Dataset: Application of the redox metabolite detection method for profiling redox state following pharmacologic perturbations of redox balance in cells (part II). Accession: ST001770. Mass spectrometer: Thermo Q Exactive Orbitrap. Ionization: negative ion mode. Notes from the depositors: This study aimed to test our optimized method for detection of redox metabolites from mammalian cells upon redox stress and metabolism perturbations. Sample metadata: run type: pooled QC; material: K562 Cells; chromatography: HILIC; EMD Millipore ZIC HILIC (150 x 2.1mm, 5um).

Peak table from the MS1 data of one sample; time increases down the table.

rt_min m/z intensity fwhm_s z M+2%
16.75 328.926 7.8e4 208 - -
16.75 196.941 6.8e4 230 - -
16.79 100.986 2.2e5 57 - -
16.79 274.919 6.6e4 166 - -
16.82 91.022 6.1e5 26 - -
16.82 121.030 4.9e5 13 - -
16.82 101.061 1.7e5 90 - -
16.86 156.949 1.7e5 239 - -
16.97 250.948 2.2e5 216 - -
17.08 94.981 6.4e5 53 - -
17.12 96.970 4.5e5 22 - -
17.12 120.972 3.3e5 11 - -
17.15 232.950 6.7e4 140 - -
17.26 74.994 7.5e4 345 - -
17.30 91.022 6.3e5 9 - -
17.30 117.019 1.4e5 191 - -
17.33 121.030 4.7e5 13 - -
17.44 73.030 2.4e5 9 - -
17.55 120.972 3.5e5 18 - -
17.63 172.971 2.7e5 230 - -
17.63 156.943 1.6e5 254 - -
17.66 96.970 4.3e5 18 - -
17.66 73.030 2.8e5 18 - -
17.66 154.972 2.3e5 160 - -
17.66 168.961 1.1e5 217 - -
17.66 176.942 1.1e5 241 - -
17.66 254.932 8.2e4 159 - -
17.77 154.960 1.8e5 151 - -
17.81 96.970 3.9e5 63 - -
17.85 121.030 4.5e5 13 - -
17.87 394.966 8.6e5 32 1 8
17.92 100.986 2.5e5 59 - -
17.95 143.108 5.1e5 39 - -
18.03 100.986 2.4e5 7 - -
18.03 80.965 1.6e5 96 - -
18.03 99.009 9.2e4 57 - -
18.10 121.030 4.5e5 13 - -
18.14 94.981 6.5e5 50 - -
18.14 122.968 1.8e5 221 - -
18.17 120.972 3.6e5 13 - -
